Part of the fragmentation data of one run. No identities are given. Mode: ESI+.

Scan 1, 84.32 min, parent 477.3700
359.292 : 69
375.410 : 58
379.382 : 55
392.152 : 110
403.358 : 68
416.361 : 64
417.325 : 193
419.240 : 224
420.280 : 130
421.411 : 79
433.501 : 79
435.383 : 65
436.355 : 62
441.457 : 161
442.358 : 99
459.395 : 999
460.308 : 543
461.284 : 84

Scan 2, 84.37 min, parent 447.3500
149.023 : 999
235.141 : 140
283.347 : 65
317.658 : 57
361.023 : 75

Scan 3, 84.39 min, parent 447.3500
85.113 : 145
99.124 : 164
141.137 : 722
149.052 : 46
235.140 : 56
275.337 : 15
289.119 : 999
290.107 : 30
307.211 : 311
308.055 : 15
343.178 : 15
362.112 : 34
363.035 : 21
387.358 : 55
389.319 : 54
429.511 : 156
430.321 : 45
431.205 : 194

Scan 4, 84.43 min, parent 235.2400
118.159 : 999
132.154 : 69
136.159 : 36
138.125 : 170
139.001 : 10
153.160 : 59
165.179 : 19
174.174 : 14
175.140 : 62
177.109 : 13
178.175 : 213
179.155 : 13
193.079 : 89
207.225 : 13
217.177 : 95
218.230 : 48

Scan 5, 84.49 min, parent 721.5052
184.069 : 549
559.312 : 168
575.489 : 233
579.676 : 191
580.510 : 238
595.466 : 538
597.676 : 284
623.654 : 164
636.912 : 320
661.674 : 239
662.546 : 257
663.569 : 225
677.665 : 216
685.589 : 250
686.752 : 184
703.062 : 402
703.799 : 999
704.673 : 685

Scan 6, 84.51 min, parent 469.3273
213.187 : 173
329.210 : 430
381.257 : 89
384.157 : 231
385.257 : 391
387.227 : 103
407.221 : 119
408.379 : 93
409.415 : 535
410.357 : 189
411.288 : 258
425.380 : 121
427.423 : 92
433.219 : 90
450.715 : 169
451.447 : 999
452.433 : 632
461.140 : 202

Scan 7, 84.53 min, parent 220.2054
124.116 : 136
135.139 : 141
136.125 : 200
139.171 : 108
149.103 : 165
158.185 : 165
160.071 : 999
161.115 : 382
162.094 : 228
163.111 : 701
164.073 : 253
176.115 : 199
177.173 : 179
178.147 : 257
179.036 : 184
192.207 : 230
202.231 : 621
203.146 : 850

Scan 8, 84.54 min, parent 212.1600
96.068 : 64
99.973 : 318
112.132 : 115
114.146 : 170
126.113 : 660
127.058 : 105
138.097 : 109
139.147 : 579
141.124 : 54
152.103 : 495
153.198 : 726
154.128 : 918
155.152 : 999
169.078 : 68
170.125 : 239
179.165 : 116
194.086 : 602
195.220 : 216

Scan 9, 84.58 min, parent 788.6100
183.992 : 999
184.866 : 65
506.259 : 44
531.652 : 42
552.670 : 300
603.684 : 765
647.820 : 43
701.237 : 36
703.389 : 65
725.766 : 25
726.593 : 27
728.547 : 157
729.585 : 37
730.922 : 66
752.723 : 36
770.649 : 319
771.680 : 125
780.215 : 37

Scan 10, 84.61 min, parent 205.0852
59.043 : 25
85.115 : 45
104.119 : 69
135.174 : 89
137.002 : 18
145.032 : 49
146.884 : 58
148.917 : 999
151.096 : 20
162.931 : 680
176.107 : 24
177.000 : 23
178.184 : 40
187.117 : 271
188.009 : 255

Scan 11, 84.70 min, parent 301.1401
157.069 : 93
165.118 : 75
165.864 : 117
171.091 : 105
179.151 : 103
187.203 : 83
203.176 : 120
227.203 : 129
237.185 : 132
240.290 : 284
243.035 : 231
244.233 : 173
245.206 : 176
258.046 : 63
259.283 : 193
265.288 : 88
283.234 : 999
284.245 : 333

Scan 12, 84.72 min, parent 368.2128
86.065 : 16
132.117 : 999
132.987 : 15
237.996 : 10
283.356 : 15
286.302 : 11
294.263 : 11
308.277 : 50
309.292 : 20
310.181 : 23
340.409 : 11
349.664 : 24
350.326 : 83
351.367 : 51

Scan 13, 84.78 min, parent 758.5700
184.016 : 999
281.012 : 418
282.055 : 57
341.029 : 89
355.081 : 81
415.231 : 55
429.116 : 217
430.218 : 58
503.156 : 383
504.233 : 72
617.741 : 95
673.236 : 87
698.766 : 51
699.547 : 48
700.675 : 76
739.885 : 93
740.693 : 211
741.542 : 174

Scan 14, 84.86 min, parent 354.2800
103.053 : 999
118.127 : 378
119.031 : 12
175.126 : 682
267.155 : 12
294.231 : 43
337.282 : 362

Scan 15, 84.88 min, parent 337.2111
109.118 : 50
179.085 : 95
180.160 : 52
225.178 : 52
238.237 : 92
252.115 : 101
253.132 : 52
255.159 : 51
263.280 : 71
265.316 : 83
277.023 : 250
279.227 : 170
280.281 : 96
293.243 : 68
295.167 : 138
301.293 : 114
319.224 : 999
320.263 : 163

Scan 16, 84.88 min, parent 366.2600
111.115 : 221
137.997 : 259
145.881 : 226
146.157 : 198
153.128 : 221
154.119 : 999
162.125 : 245
232.112 : 218
261.933 : 182
268.300 : 378
277.093 : 246
284.295 : 373
308.296 : 250
311.196 : 200
313.943 : 232
348.220 : 289

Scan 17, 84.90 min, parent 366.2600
154.083 : 170
266.127 : 59
268.326 : 104
281.057 : 164
282.122 : 77
294.280 : 124
305.164 : 59
306.186 : 246
307.129 : 141
308.169 : 162
309.179 : 198
321.341 : 82
322.309 : 81
323.203 : 59
324.217 : 81
330.229 : 68
348.279 : 999
349.250 : 436

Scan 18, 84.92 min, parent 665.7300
352.417 : 231
353.409 : 177
553.390 : 140
607.169 : 106
608.443 : 207
609.468 : 904
630.722 : 170
646.869 : 724
647.845 : 999
648.879 : 321

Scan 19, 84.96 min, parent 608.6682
296.341 : 197
352.407 : 239
552.528 : 61
590.788 : 999
591.750 : 423

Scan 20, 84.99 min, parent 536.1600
149.044 : 376
167.055 : 143
221.084 : 89
223.063 : 82
239.094 : 59
281.050 : 471
299.061 : 999
320.919 : 79
322.914 : 44
341.016 : 61
344.976 : 123
358.843 : 51
359.027 : 169
415.036 : 519
417.856 : 227
451.861 : 61
476.869 : 524
503.107 : 87

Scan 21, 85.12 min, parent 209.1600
98.121 : 16
109.137 : 26
110.061 : 24
111.131 : 16
113.113 : 18
126.137 : 19
136.979 : 25
138.122 : 20
149.000 : 758
151.130 : 74
152.118 : 257
153.125 : 14
166.176 : 22
167.030 : 451
167.965 : 44
181.184 : 32
191.074 : 999
192.174 : 66

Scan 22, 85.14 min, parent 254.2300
138.170 : 326
139.138 : 253
152.147 : 182
153.161 : 66
154.168 : 148
155.147 : 64
169.071 : 27
179.229 : 116
182.214 : 303
183.224 : 38
194.174 : 215
196.195 : 558
197.211 : 431
212.200 : 113
235.262 : 270
236.260 : 999
237.229 : 380
238.141 : 44

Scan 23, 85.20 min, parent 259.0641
160.896 : 78
162.144 : 999
185.236 : 579
187.106 : 95
199.248 : 686
200.196 : 155
201.136 : 73
202.166 : 407
203.080 : 202
214.200 : 116
217.010 : 592
227.243 : 111
229.207 : 190
230.269 : 144
231.285 : 150
240.170 : 183
241.255 : 854
242.151 : 106

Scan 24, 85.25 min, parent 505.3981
387.372 : 60
407.343 : 63
417.333 : 100
420.220 : 125
421.087 : 177
431.286 : 73
445.414 : 187
446.325 : 106
447.384 : 199
448.434 : 68
459.478 : 127
463.355 : 103
475.422 : 91
487.511 : 999
488.446 : 181
489.326 : 71
497.096 : 214
497.787 : 68

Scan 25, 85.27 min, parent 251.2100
124.135 : 144
133.126 : 50
134.081 : 32
138.147 : 46
139.105 : 89
140.091 : 31
154.165 : 999
175.200 : 39
179.207 : 162
180.202 : 100
191.167 : 141
193.137 : 71
194.161 : 319
195.189 : 31
209.192 : 85
223.176 : 38
233.197 : 293
234.171 : 180

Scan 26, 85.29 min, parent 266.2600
113.149 : 70
127.145 : 85
140.095 : 125
141.106 : 67
151.142 : 110
152.106 : 212
153.158 : 58
154.164 : 234
166.125 : 629
167.127 : 658
180.169 : 999
181.096 : 50
194.154 : 505
206.127 : 87
208.174 : 108
209.152 : 747
248.157 : 228
249.198 : 115

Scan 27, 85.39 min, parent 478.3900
102.128 : 24
107.966 : 28
123.116 : 23
167.993 : 33
189.794 : 16
189.803 : 15
263.899 : 35
281.912 : 26
301.711 : 18
304.904 : 130
322.913 : 307
359.846 : 21
360.838 : 309
394.843 : 28
418.854 : 97
419.851 : 999
437.862 : 46
472.036 : 18

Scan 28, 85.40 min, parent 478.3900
347.269 : 96
366.425 : 64
375.329 : 86
391.218 : 78
393.273 : 171
394.065 : 72
418.258 : 392
419.172 : 276
420.336 : 271
421.392 : 106
422.347 : 72
430.132 : 70
437.117 : 133
442.129 : 98
443.372 : 259
459.560 : 92
460.395 : 999
461.401 : 765

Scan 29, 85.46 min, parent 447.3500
85.079 : 203
99.099 : 164
141.087 : 733
149.015 : 59
166.972 : 32
235.128 : 82
289.202 : 999
307.220 : 357
362.057 : 41
363.000 : 59
373.283 : 27
386.691 : 25
387.310 : 62
389.285 : 64
405.101 : 24
429.401 : 294
430.282 : 135
431.141 : 278

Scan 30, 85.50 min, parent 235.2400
118.090 : 999
132.073 : 73
136.116 : 34
138.120 : 211
153.072 : 61
165.214 : 19
174.068 : 23
175.112 : 50
176.073 : 17
177.177 : 22
178.159 : 210
192.054 : 28
193.005 : 128
217.208 : 89
218.232 : 52

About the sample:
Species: Homo sapiens
Instrument: LTQ Orbitrap Velos
Sample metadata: material: primary human airway epithelial cells; treatment: icMERS-CoV infection; method: lipidomics LC-MS/MS positive mode, HSS T3 column, LTQ Orbitrap Velos; time: 24 h
Dataset: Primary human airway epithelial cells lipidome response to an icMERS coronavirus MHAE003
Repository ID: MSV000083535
